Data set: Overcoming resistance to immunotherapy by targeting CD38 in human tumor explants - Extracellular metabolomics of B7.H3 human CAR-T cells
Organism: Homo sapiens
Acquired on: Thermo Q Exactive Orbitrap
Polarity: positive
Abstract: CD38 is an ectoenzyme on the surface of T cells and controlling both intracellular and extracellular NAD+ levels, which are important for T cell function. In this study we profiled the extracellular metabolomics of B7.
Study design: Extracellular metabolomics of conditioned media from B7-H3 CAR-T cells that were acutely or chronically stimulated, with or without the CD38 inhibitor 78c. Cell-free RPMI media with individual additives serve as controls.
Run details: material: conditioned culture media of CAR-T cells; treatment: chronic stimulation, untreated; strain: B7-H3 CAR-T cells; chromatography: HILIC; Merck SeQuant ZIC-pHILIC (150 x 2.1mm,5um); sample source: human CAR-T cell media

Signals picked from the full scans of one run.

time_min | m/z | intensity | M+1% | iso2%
6.43 | 114.055 | 5.1e5 | - | -
6.43 | 203.139 | 4.9e5 | - | -
6.43 | 150.080 | 4.4e5 | - | -
6.43 | 126.074 | 3.4e5 | - | -
6.45 | 203.082 | 8.8e5 | - | -
6.45 | 273.108 | 7.2e5 | - | -
6.45 | 207.104 | 3.8e5 | - | -
6.47 | 172.108 | 3.5e6 | - | -
6.47 | 90.055 | 2.6e6 | - | -
6.47 | 151.123 | 2.0e6 | 11 | -
6.47 | 90.091 | 1.4e6 | - | -
6.47 | 253.079 | 1.0e6 | - | -
6.47 | 150.107 | 6.9e5 | - | -
6.47 | 263.124 | 6.7e5 | - | -
6.47 | 214.071 | 4.3e5 | - | -
6.47 | 72.045 | 4.2e5 | - | -
6.47 | 174.113 | 3.4e5 | - | -
6.49 | 167.082 | 3.0e6 | - | -
6.49 | 238.109 | 1.8e6 | - | -
6.49 | 168.150 | 6.8e5 | - | -
6.49 | 217.118 | 4.5e5 | - | -
6.49 | 150.079 | 4.0e5 | - | -
6.49 | 156.069 | 3.7e5 | - | -
6.51 | 175.054 | 1.7e6 | - | -
6.51 | 221.113 | 8.4e5 | - | -
6.51 | 222.097 | 7.4e5 | - | -
6.51 | 213.123 | 5.5e5 | - | -
6.51 | 323.183 | 4.8e5 | - | -
6.51 | 150.011 | 4.0e5 | - | -
6.53 | 253.109 | 9.8e5 | 21 | -
6.53 | 178.123 | 8.4e5 | - | -
6.53 | 270.135 | 7.8e5 | - | -
6.53 | 275.091 | 6.9e5 | - | -
6.53 | 374.109 | 6.6e5 | - | -
6.53 | 171.121 | 5.8e5 | - | -
6.53 | 132.012 | 3.7e5 | - | -
6.53 | 173.112 | 3.7e5 | - | -
6.53 | 373.113 | 3.5e5 | - | -
6.54 | 266.075 | 3.6e6 | 12 | -
6.54 | 127.087 | 2.6e6 | - | -
6.54 | 90.091 | 2.2e6 | - | -
6.54 | 186.076 | 8.1e5 | - | -
6.54 | 282.049 | 6.6e5 | - | -
6.54 | 374.136 | 4.7e5 | - | -
6.54 | 126.055 | 4.5e5 | - | -
6.54 | 199.064 | 4.4e5 | - | -
6.56 | 113.048 | 4.9e5 | - | -
6.56 | 130.061 | 3.4e5 | - | -
6.58 | 204.087 | 1.7e6 | - | -
6.58 | 149.071 | 4.2e5 | - | -
6.58 | 237.113 | 4.2e5 | - | -
6.58 | 112.055 | 3.7e5 | - | -
6.60 | 104.071 | 2.7e6 | - | -
6.60 | 232.082 | 1.9e6 | - | -
6.60 | 307.076 | 6.0e5 | - | -
6.60 | 348.066 | 4.1e5 | - | -
6.62 | 159.077 | 2.6e6 | 9 | -
6.62 | 186.096 | 9.7e5 | - | -
6.62 | 189.087 | 7.1e5 | - | -
6.62 | 230.102 | 4.1e5 | - | -
6.62 | 155.107 | 3.6e5 | - | -
6.64 | 302.152 | 5.0e5 | - | -
6.64 | 74.060 | 4.8e5 | - | -
6.64 | 136.087 | 3.5e5 | - | -
6.66 | 83.060 | 3.5e6 | - | -
6.66 | 90.055 | 3.2e6 | - | -
6.66 | 119.082 | 1.7e6 | - | -
6.66 | 86.060 | 5.3e5 | - | -
6.66 | 168.066 | 3.4e5 | - | -
6.68 | 196.145 | 1.5e6 | 12 | -
6.68 | 114.092 | 1.5e6 | 9 | -
6.68 | 261.108 | 8.8e5 | - | -
6.68 | 245.113 | 7.0e5 | - | -
6.68 | 264.108 | 6.8e5 | 21 | -
6.68 | 111.055 | 6.3e5 | - | -
6.70 | 153.066 | 2.6e6 | 7 | -
6.70 | 239.139 | 1.9e6 | - | -
6.70 | 166.108 | 8.9e5 | - | -
6.70 | 160.097 | 8.6e5 | - | -
6.70 | 178.108 | 5.4e5 | - | -
6.72 | 234.077 | 1.4e6 | - | -
6.72 | 214.091 | 9.7e5 | - | -
6.72 | 210.160 | 8.2e5 | - | -
6.72 | 261.121 | 5.6e5 | - | -
6.72 | 245.066 | 4.1e5 | - | -
6.72 | 170.082 | 4.1e5 | - | -
6.72 | 224.113 | 3.6e5 | - | -
6.72 | 340.114 | 3.4e5 | - | -
6.74 | 177.087 | 8.3e5 | - | -
6.74 | 263.076 | 6.8e5 | - | -
6.74 | 200.103 | 3.4e5 | - | -
6.76 | 269.124 | 6.6e5 | - | -
6.76 | 243.060 | 5.1e5 | - | -
6.76 | 295.104 | 4.1e5 | - | -
6.76 | 145.072 | 4.0e5 | - | -
6.78 | 166.098 | 2.9e6 | 10 | -
6.78 | 286.105 | 3.4e5 | - | -
6.79 | 172.133 | 2.1e6 | - | -
6.79 | 186.160 | 1.1e6 | - | -
6.79 | 237.087 | 1.0e6 | - | -
6.79 | 205.104 | 6.9e5 | - | -
6.79 | 129.066 | 5.3e5 | - | -
6.81 | 294.101 | 3.4e6 | - | -
6.81 | 158.154 | 1.6e6 | 12 | -
6.81 | 137.071 | 1.0e6 | - | -
6.81 | 214.119 | 8.5e5 | - | -
6.81 | 174.039 | 7.2e5 | - | -
6.81 | 172.061 | 6.8e5 | - | -
6.81 | 276.090 | 6.4e5 | 19 | -
6.81 | 146.045 | 6.2e5 | - | -
6.81 | 154.086 | 5.1e5 | - | -
6.81 | 168.139 | 4.4e5 | - | -
6.81 | 142.050 | 4.4e5 | - | -
6.81 | 236.055 | 4.3e5 | - | -
6.81 | 222.088 | 4.1e5 | - | -
6.83 | 109.101 | 4.0e5 | - | -
6.85 | 509.219 | 8.5e5 | 26 | -
6.85 | 267.059 | 4.4e5 | - | -
6.89 | 134.081 | 1.8e6 | 7 | -
6.89 | 144.982 | 1.3e6 | - | -
6.89 | 187.108 | 5.3e5 | - | -
6.89 | 188.056 | 4.5e5 | - | -
6.89 | 199.072 | 4.0e5 | - | -
6.91 | 158.081 | 2.7e6 | 10 | -
6.91 | 74.024 | 1.2e6 | - | -
6.91 | 203.139 | 9.8e5 | - | -
6.91 | 146.981 | 5.7e5 | - | -
6.91 | 267.145 | 5.6e5 | - | -
6.91 | 199.058 | 3.6e5 | - | -
6.95 | 162.113 | 8.5e5 | - | -
6.95 | 150.076 | 3.8e5 | - | -
6.97 | 202.119 | 3.3e6 | - | -
6.97 | 158.118 | 2.0e6 | 11 | -
6.97 | 156.077 | 8.2e5 | - | -
6.97 | 687.216 | 5.0e5 | - | -
6.99 | 233.113 | 1.2e6 | 12 | -
6.99 | 116.107 | 7.4e5 | - | -
6.99 | 236.064 | 4.4e5 | - | -
6.99 | 190.083 | 4.0e5 | - | -
7.01 | 168.077 | 1.2e6 | 10 | -
7.01 | 333.091 | 5.5e5 | - | -
7.01 | 214.083 | 4.5e5 | - | -
7.01 | 225.135 | 3.7e5 | - | -
7.03 | 155.082 | 1.8e6 | 7 | -
7.03 | 275.124 | 1.0e6 | - | -
7.03 | 107.967 | 6.9e5 | - | -
7.03 | 211.012 | 6.6e5 | - | -
7.03 | 125.035 | 6.0e5 | - | -
7.03 | 303.119 | 4.1e5 | - | -
7.05 | 245.077 | 3.3e6 | 12 | -
7.05 | 165.051 | 1.9e6 | 14 | -
7.05 | 290.135 | 1.4e6 | 11 | 27
7.05 | 291.640 | 9.8e5 | 40 | -
7.05 | 313.140 | 4.9e5 | - | -
7.05 | 328.160 | 4.9e5 | - | -
7.05 | 413.142 | 4.7e5 | - | -
7.05 | 287.087 | 4.6e5 | - | -
7.07 | 367.150 | 2.2e6 | 20 | -
7.07 | 219.098 | 1.5e6 | 7 | -
7.07 | 227.103 | 1.1e6 | 11 | -
7.07 | 201.040 | 5.6e5 | - | -
7.07 | 181.029 | 4.1e5 | - | -
7.07 | 196.004 | 3.4e5 | - | -
7.09 | 356.218 | 6.5e5 | - | -
7.09 | 258.991 | 6.2e5 | - | -
7.09 | 181.053 | 5.1e5 | - | -
7.09 | 216.087 | 3.4e5 | - | -
7.10 | 182.129 | 1.1e6 | - | -
7.10 | 216.123 | 9.0e5 | - | -
7.10 | 118.053 | 6.8e5 | - | -
7.10 | 325.038 | 5.8e5 | - | -
7.10 | 234.134 | 4.7e5 | - | -
7.10 | 118.122 | 4.1e5 | - | -
7.10 | 241.080 | 3.9e5 | - | -
7.12 | 302.121 | 2.6e6 | - | -
7.12 | 174.014 | 2.4e6 | - | -
7.12 | 244.118 | 1.1e6 | - | -
7.12 | 303.056 | 7.8e5 | - | -
7.12 | 384.113 | 4.8e5 | - | -
7.12 | 142.134 | 4.6e5 | - | -
7.12 | 398.141 | 4.6e5 | - | -
7.12 | 188.103 | 3.9e5 | - | -
7.14 | 141.066 | 2.8e6 | - | -
7.14 | 192.075 | 1.8e6 | - | -
7.14 | 143.082 | 1.7e6 | - | -
7.14 | 198.088 | 8.3e5 | - | -
7.14 | 242.114 | 7.9e5 | - | -
7.14 | 253.067 | 5.5e5 | - | -
7.14 | 152.032 | 4.8e5 | - | -
7.14 | 311.147 | 4.6e5 | - | -
7.14 | 355.055 | 4.2e5 | - | -
7.14 | 182.093 | 4.1e5 | - | -
7.16 | 119.016 | 2.1e6 | - | -
7.16 | 201.087 | 2.1e6 | - | -
7.16 | 187.144 | 1.2e6 | - | -
7.16 | 160.097 | 8.8e5 | - | -
7.16 | 109.040 | 8.6e5 | - | -
7.16 | 144.066 | 7.6e5 | - | -
7.16 | 259.092 | 7.5e5 | - | -
7.16 | 286.033 | 6.1e5 | - | -
7.16 | 289.090 | 6.1e5 | - | -
7.16 | 231.111 | 6.0e5 | - | -
7.16 | 278.075 | 5.9e5 | - | -
7.16 | 184.072 | 5.8e5 | - | -
7.16 | 187.072 | 5.8e5 | - | -
7.16 | 136.043 | 5.4e5 | - | -
7.16 | 369.112 | 4.6e5 | - | -
7.16 | 307.115 | 4.3e5 | - | -
7.16 | 174.076 | 4.0e5 | - | -
7.16 | 125.084 | 3.9e5 | - | -
7.16 | 169.059 | 3.8e5 | - | -
7.16 | 192.087 | 3.7e5 | - | -
7.16 | 110.071 | 3.7e5 | - | -
7.16 | 198.076 | 3.6e5 | - | -
7.16 | 244.129 | 3.6e5 | - | -
7.16 | 161.092 | 3.4e5 | - | -
7.18 | 171.090 | 3.1e6 | 8 | -
7.18 | 395.097 | 1.5e6 | - | -
7.18 | 109.076 | 1.4e6 | - | -
7.18 | 295.129 | 1.2e6 | - | -
7.18 | 129.066 | 1.2e6 | - | -
7.18 | 184.108 | 1.0e6 | - | -
7.18 | 147.077 | 8.6e5 | - | -
7.18 | 154.050 | 8.3e5 | - | -
7.18 | 397.093 | 7.3e5 | - | -
7.18 | 227.114 | 7.1e5 | - | -
7.18 | 274.140 | 6.3e5 | - | -
7.18 | 220.082 | 6.1e5 | - | -
7.18 | 238.082 | 5.4e5 | - | -
7.18 | 353.118 | 5.3e5 | - | -
7.18 | 317.098 | 5.3e5 | - | -
7.18 | 169.134 | 5.1e5 | - | -
7.18 | 344.134 | 5.1e5 | - | -
7.18 | 96.068 | 4.8e5 | - | -
7.18 | 258.108 | 4.4e5 | - | -
7.18 | 260.124 | 4.1e5 | - | -
7.18 | 205.082 | 3.8e5 | - | -
7.18 | 358.125 | 3.6e5 | - | -
7.20 | 96.081 | 2.1e6 | 7 | -
7.20 | 283.117 | 8.0e5 | - | -
7.20 | 276.072 | 5.1e5 | - | -
7.20 | 343.091 | 4.7e5 | - | -
7.20 | 347.091 | 4.6e5 | - | -
7.20 | 145.097 | 4.5e5 | - | -
7.20 | 73.078 | 4.3e5 | - | -
7.20 | 100.076 | 3.8e5 | - | -
7.22 | 159.113 | 2.4e6 | - | -
7.22 | 163.042 | 2.0e6 | - | -
7.22 | 180.069 | 1.6e6 | - | -
7.22 | 170.118 | 1.5e6 | - | -
7.22 | 126.103 | 9.7e5 | - | -
7.22 | 267.123 | 6.7e5 | - | -
7.22 | 230.122 | 5.7e5 | - | -
7.22 | 80.050 | 5.5e5 | - | -
7.24 | 156.102 | 3.5e6 | - | -
7.24 | 146.081 | 1.5e6 | - | -
7.24 | 303.082 | 1.1e6 | - | -
7.24 | 123.097 | 1.1e6 | - | -
7.24 | 181.061 | 1.0e6 | - | -
7.24 | 151.050 | 8.6e5 | - | -
7.24 | 214.119 | 8.4e5 | - | -
7.24 | 278.139 | 6.5e5 | - | -
7.24 | 402.212 | 4.5e5 | - | -
7.24 | 288.119 | 3.8e5 | - | -
7.24 | 205.064 | 3.5e5 | - | -
7.26 | 118.083 | 2.9e6 | - | -
7.26 | 199.072 | 2.6e6 | 12 | -
7.26 | 84.044 | 2.1e6 | - | -
7.26 | 103.039 | 1.6e6 | - | -
7.26 | 242.102 | 1.2e6 | - | -
7.26 | 239.064 | 8.8e5 | - | -
7.26 | 232.118 | 8.7e5 | - | -
7.26 | 85.029 | 7.4e5 | - | -
7.26 | 183.077 | 6.9e5 | - | -
7.26 | 194.048 | 6.5e5 | - | -
7.26 | 118.071 | 6.2e5 | - | -
7.26 | 382.097 | 5.0e5 | - | -
7.26 | 174.113 | 4.1e5 | - | -
7.26 | 169.061 | 3.9e5 | - | -
7.26 | 321.056 | 3.7e5 | - | -
7.28 | 245.150 | 2.2e6 | 18 | -
7.28 | 300.105 | 1.7e6 | - | -
7.28 | 245.125 | 1.7e6 | 13 | -
7.28 | 215.103 | 5.7e5 | - | -
7.28 | 336.176 | 3.7e5 | - | -
7.30 | 224.039 | 8.0e5 | - | -
7.30 | 221.092 | 6.6e5 | - | -
7.30 | 310.113 | 4.1e5 | - | -
7.30 | 198.113 | 4.0e5 | - | -
7.32 | 116.037 | 3.0e6 | - | -
7.32 | 216.098 | 4.9e5 | - | -
7.32 | 121.063 | 3.6e5 | - | -
7.33 | 116.063 | 1.7e6 | - | -
7.33 | 116.056 | 1.6e6 | - | -
7.33 | 231.134 | 8.2e5 | - | -
7.35 | 75.076 | 2.8e6 | - | -
7.35 | 231.076 | 6.6e5 | - | -
7.35 | 121.088 | 6.2e5 | - | -
7.37 | 157.097 | 3.3e6 | - | -
7.37 | 327.158 | 8.7e5 | - | -
7.37 | 489.567 | 3.8e5 | - | -
7.39 | 121.081 | 3.1e6 | - | -
7.39 | 160.035 | 9.9e5 | - | -
7.41 | 187.225 | 5.1e5 | - | -
7.43 | 159.096 | 1.1e6 | - | -
7.43 | 161.056 | 3.5e5 | - | -
7.45 | 241.155 | 3.1e6 | 13 | -
7.45 | 116.057 | 1.8e6 | - | -
7.45 | 122.080 | 1.3e6 | - | -
7.45 | 211.072 | 4.2e5 | - | -
7.45 | 215.139 | 3.4e5 | - | -
7.47 | 116.084 | 1.3e6 | - | -
7.47 | 354.202 | 5.0e5 | - | -
7.47 | 126.092 | 4.3e5 | - | -
7.47 | 372.140 | 3.4e5 | - | -
7.49 | 257.077 | 1.5e6 | - | -
7.51 | 310.113 | 3.8e5 | - | -
7.53 | 170.129 | 1.4e6 | - | -
7.53 | 175.072 | 8.3e5 | - | -
7.53 | 279.059 | 5.0e5 | - | -
7.53 | 253.046 | 4.6e5 | - | -
7.53 | 277.103 | 4.1e5 | - | -
7.55 | 116.105 | 2.3e6 | - | -
7.55 | 378.140 | 2.0e6 | 14 | -
7.55 | 275.087 | 1.2e6 | - | -
7.55 | 184.061 | 8.5e5 | - | -
7.55 | 211.105 | 7.5e5 | - | -
7.56 | 182.073 | 3.1e6 | - | -
7.56 | 203.103 | 3.1e6 | - | -
7.56 | 121.065 | 3.0e6 | 11 | -
7.56 | 130.068 | 2.0e6 | - | -
7.56 | 226.045 | 1.6e6 | - | -
7.56 | 269.074 | 8.4e5 | - | -
7.56 | 127.087 | 6.0e5 | - | -
7.56 | 304.103 | 4.6e5 | - | -
7.58 | 182.089 | 2.1e6 | - | -
7.58 | 184.108 | 1.1e6 | - | -
7.58 | 257.124 | 1.0e6 | - | -
7.58 | 182.015 | 7.4e5 | - | -
7.58 | 184.072 | 5.7e5 | - | -
7.58 | 289.073 | 4.0e5 | - | -
7.58 | 301.032 | 3.9e5 | - | -
7.58 | 281.113 | 3.4e5 | - | -
7.60 | 597.113 | 2.9e6 | - | -
7.60 | 285.058 | 1.5e6 | - | -
7.60 | 366.116 | 1.4e6 | - | -
7.60 | 91.054 | 1.4e6 | - | -
7.60 | 95.049 | 9.9e5 | - | -
7.60 | 578.129 | 8.7e5 | - | -
7.60 | 367.050 | 5.9e5 | - | -
7.60 | 228.098 | 5.8e5 | - | -
7.60 | 445.154 | 5.7e5 | - | -
7.60 | 242.150 | 5.0e5 | - | -
7.60 | 303.082 | 4.7e5 | - | -
7.60 | 261.061 | 4.3e5 | - | -
7.60 | 137.073 | 4.1e5 | - | -
7.62 | 137.060 | 1.9e6 | - | -
7.62 | 223.108 | 1.3e6 | 13 | -
7.62 | 103.054 | 8.6e5 | - | -
7.62 | 206.081 | 8.0e5 | - | -
7.62 | 188.071 | 5.1e5 | - | -
7.62 | 113.035 | 4.6e5 | - | -
7.62 | 160.108 | 4.1e5 | - | -
7.62 | 631.049 | 3.9e5 | - | -
7.62 | 187.225 | 3.9e5 | - | -
7.62 | 255.134 | 3.4e5 | - | -
7.64 | 127.076 | 1.6e6 | - | -
7.64 | 288.203 | 3.8e5 | - | -
7.64 | 77.039 | 3.8e5 | - | -
7.64 | 109.065 | 3.6e5 | - | -
7.66 | 150.058 | 2.5e6 | - | -
7.66 | 191.105 | 2.3e6 | - | -
7.66 | 183.078 | 1.6e6 | - | -
7.66 | 115.039 | 1.3e6 | - | -
7.66 | 171.090 | 1.2e6 | - | -
7.66 | 107.049 | 9.1e5 | - | -
7.66 | 165.047 | 8.9e5 | - | -
7.66 | 164.071 | 7.4e5 | - | -
7.66 | 381.137 | 6.4e5 | - | -
7.66 | 165.049 | 6.3e5 | - | -
7.66 | 257.090 | 5.4e5 | - | -
7.66 | 160.076 | 5.0e5 | - | -
7.66 | 173.081 | 4.7e5 | - | -
7.66 | 205.097 | 4.0e5 | - | -
7.66 | 219.134 | 3.8e5 | - | -
7.68 | 150.076 | 2.9e6 | - | -
7.68 | 444.150 | 2.5e6 | - | -
7.68 | 126.103 | 1.3e6 | - | -
7.68 | 156.075 | 1.2e6 | - | -
7.68 | 598.115 | 7.1e5 | - | -
7.68 | 146.980 | 5.8e5 | - | -
7.68 | 144.096 | 5.3e5 | - | -
7.68 | 154.050 | 4.4e5 | - | -
7.68 | 416.095 | 3.7e5 | - | -
7.70 | 83.060 | 3.2e6 | - | -
7.70 | 100.076 | 1.1e6 | - | -
7.70 | 166.098 | 9.0e5 | - | -
7.70 | 260.059 | 3.8e5 | - | -
7.72 | 230.066 | 4.1e5 | - | -
7.72 | 286.103 | 3.9e5 | - | -
